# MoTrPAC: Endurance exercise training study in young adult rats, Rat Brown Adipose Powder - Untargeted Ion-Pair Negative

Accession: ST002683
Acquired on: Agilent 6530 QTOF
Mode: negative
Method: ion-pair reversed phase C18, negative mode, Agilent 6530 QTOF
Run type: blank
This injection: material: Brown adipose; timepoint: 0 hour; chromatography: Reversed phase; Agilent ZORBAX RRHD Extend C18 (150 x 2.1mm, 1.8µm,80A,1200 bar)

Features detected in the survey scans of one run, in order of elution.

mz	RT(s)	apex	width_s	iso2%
103.041	458	2.9e3	17	-
119.036	458	2.9e3	38	-
554.149	458	2.6e3	20	-
468.963	458	2.3e3	79	-
386.962	458	2.2e3	10	-
210.926	458	2.1e3	17	-
526.967	458	1.9e3	10	-
588.975	458	1.8e3	8	-
118.929	458	1.5e3	10	-
435.957	458	1.5e3	11	-
185.044	459	3.2e3	20	-
375.147	459	2.8e3	20	-
582.963	459	2.7e3	16	-
686.972	459	2.3e3	32	-
606.974	459	2.2e3	15	-
225.995	459	2.1e3	20	-
476.140	459	1.8e3	29	-
528.919	459	1.6e3	6	-
526.960	459	1.6e3	17	-
216.855	459	1.5e3	21	-
299.160	460	4.4e3	22	-
392.141	460	2.9e3	19	-
277.029	460	2.5e3	18	-
220.995	460	2.4e3	40	-
385.019	460	2.2e3	8	-
452.931	460	2.1e3	21	-
469.996	460	1.6e3	14	-
543.005	460	1.5e3	8	-
261.030	461	3.2e3	17	-
381.163	461	2.8e3	22	-
425.034	461	2.7e3	24	-
425.001	461	1.9e3	10	-
303.959	461	1.8e3	16	-
624.956	461	1.7e3	12	-
665.966	461	1.6e3	70	-
584.961	461	1.6e3	7	-
265.010	461	1.6e3	22	-
343.033	462	3.6e3	22	-
467.011	462	3.1e3	20	-
301.006	462	2.2e3	7	-
627.016	462	2.2e3	15	-
599.958	462	2.1e3	16	-
402.974	462	2.0e3	9	-
458.965	462	1.9e3	10	-
656.953	462	1.8e3	10	-
507.035	462	1.8e3	51	-
346.007	462	1.7e3	13	-
490.156	462	1.5e3	5	-
457.150	463	3.6e3	21	-
578.166	463	2.6e3	18	-
443.953	463	2.2e3	9	-
581.140	463	1.9e3	18	-
618.178	463	1.9e3	19	-
218.981	463	1.8e3	18	-
387.994	463	1.8e3	9	-
376.925	463	1.6e3	13	-
667.936	463	1.6e3	7	-
551.031	464	2.6e3	43	-
467.964	464	2.4e3	58	-
508.987	464	1.8e3	10	-
644.981	464	1.8e3	5	-
549.021	464	1.7e3	13	-
499.137	464	1.7e3	19	-
349.050	464	1.6e3	27	-
536.177	465	4.3e3	19	-
460.191	465	3.3e3	19	-
607.953	465	2.0e3	13	-
438.970	465	1.7e3	9	-
504.936	465	1.7e3	22	-
421.000	465	1.6e3	10	-
646.957	465	1.5e3	10	-
188.019	466	2.7e3	21	-
460.124	466	1.6e3	21	-
459.968	466	1.5e3	24	-
401.960	468	4.0e3	59	-
601.933	468	1.8e3	11	-
403.956	469	1.5e3	7	-
386.958	470	2.2e3	20	-
352.246	470	1.9e3	44	-
237.951	471	3.4e3	34	-
240.925	472	2.6e3	40	-
243.900	474	4.3e3	48	-
124.985	474	2.6e3	9	-
245.895	474	2.2e3	33	-
393.119	475	3.1e3	27	-
395.114	476	1.5e3	23	-
376.210	489	1.8e3	29	-
428.950	490	1.8e3	7	-
820.769	495	2.1e3	33	-
990.725	496	1.6e3	20	-
358.198	503	4.1e3	21	-
777.069	505	1.6e3	19	-
377.966	511	1.6e3	19	-
1051.946	512	2.0e3	11	-
230.870	513	3.2e3	8	-
346.056	513	3.1e3	10	-
360.073	513	2.8e3	8	-
132.924	514	4.3e3	15	-
446.052	514	3.8e3	8	-
115.921	514	3.4e3	12	-
200.859	514	2.4e3	6	-
461.000	514	2.0e3	6	-
100.934	514	2.0e3	17	-
868.065	524	1.7e3	15	-
280.159	536	3.5e3	38	-
327.037	536	2.8e3	23	-
248.009	538	2.1e3	33	-
87.046	538	1.9e3	21	-
352.246	549	1.7e3	27	-
245.034	551	3.4e3	23	-
735.792	557	3.6e3	63	-
565.838	558	3.8e3	74	-
905.747	558	2.6e3	43	-
650.815	561	3.5e3	65	-
741.809	566	4.3e3	54	-
826.787	566	3.4e3	44	-
990.724	568	2.2e3	39	-
480.860	569	2.9e3	68	-
112.986	571	2.3e3	7	-
1075.702	571	2.1e3	52	-
805.985	573	2.5e3	4	-
395.882	574	3.2e3	62	-
911.764	574	2.6e3	35	-
820.770	577	3.1e3	58	-
656.832	580	4.2e3	57	-
736.360	580	1.5e3	7	-
996.740	583	1.9e3	40	-
408.130	583	1.8e3	5	-
193.172	584	3.0e3	16	-
316.921	585	3.4e3	67	-
295.028	586	2.9e3	5	-
297.065	586	2.0e3	4	-
255.955	586	2.0e3	5	-
219.041	586	1.8e3	6	-
93.048	586	1.7e3	4	-
450.276	586	1.7e3	4	-
119.036	587	2.8e3	6	-
375.226	587	2.8e3	10	-
298.002	588	2.6e3	5	-
96.961	589	3.8e3	7	-
373.875	590	2.0e3	8	-
622.791	590	1.5e3	5	-
288.897	591	1.5e3	8	-
361.132	592	2.0e3	6	-
204.904	600	1.7e3	6	-
352.246	615	1.5e3	40	-
326.194	617	4.3e3	63	-
443.251	621	2.6e3	7	-
630.077	631	1.5e3	12	-
130.944	633	4.3e3	6	-
848.984	633	3.5e3	6	-
939.978	633	3.0e3	6	-
1167.363	633	2.3e3	4	-
506.098	633	2.1e3	6	-
795.262	634	4.4e3	5	-
1081.380	634	4.4e3	4	32
679.028	634	4.0e3	6	18
968.191	634	3.8e3	4	-
509.073	634	3.8e3	6	-
1053.165	634	3.5e3	5	19
877.196	634	3.3e3	5	21
1047.151	634	2.9e3	5	-
962.172	634	2.8e3	6	-
933.960	634	2.4e3	6	-
594.115	634	2.1e3	6	-
493.096	634	2.0e3	6	-
1138.146	634	2.0e3	4	-
503.124	634	2.0e3	7	-
792.219	634	2.0e3	4	-
1018.937	634	2.0e3	7	-
491.027	634	2.0e3	6	-
585.128	634	1.6e3	6	-
1024.958	634	1.6e3	8	-
597.092	635	2.7e3	7	-
132.924	635	2.1e3	9	-
1103.914	635	1.6e3	7	-
221.134	635	1.6e3	5	-
432.127	637	2.3e3	4	-
905.746	639	4.4e3	13	-
480.859	639	4.0e3	15	-
310.904	639	3.2e3	12	-
644.091	639	1.6e3	11	-
868.063	641	3.3e3	18	-
1160.679	641	2.2e3	19	-
1032.005	641	1.5e3	26	-
626.794	641	1.5e3	18	-
990.723	642	3.6e3	13	-
1075.702	642	2.9e3	16	26
162.982	650	1.7e3	5	-
372.213	650	1.7e3	7	-
217.003	660	2.2e3	42	-
358.199	662	1.7e3	10	-
352.247	663	1.6e3	12	-
143.992	667	2.3e3	17	-
241.010	673	3.9e3	8	-
459.194	673	2.6e3	8	-
133.924	673	2.4e3	16	-
379.296	673	2.3e3	7	-
178.978	673	2.1e3	4	-
396.152	673	1.7e3	24	-
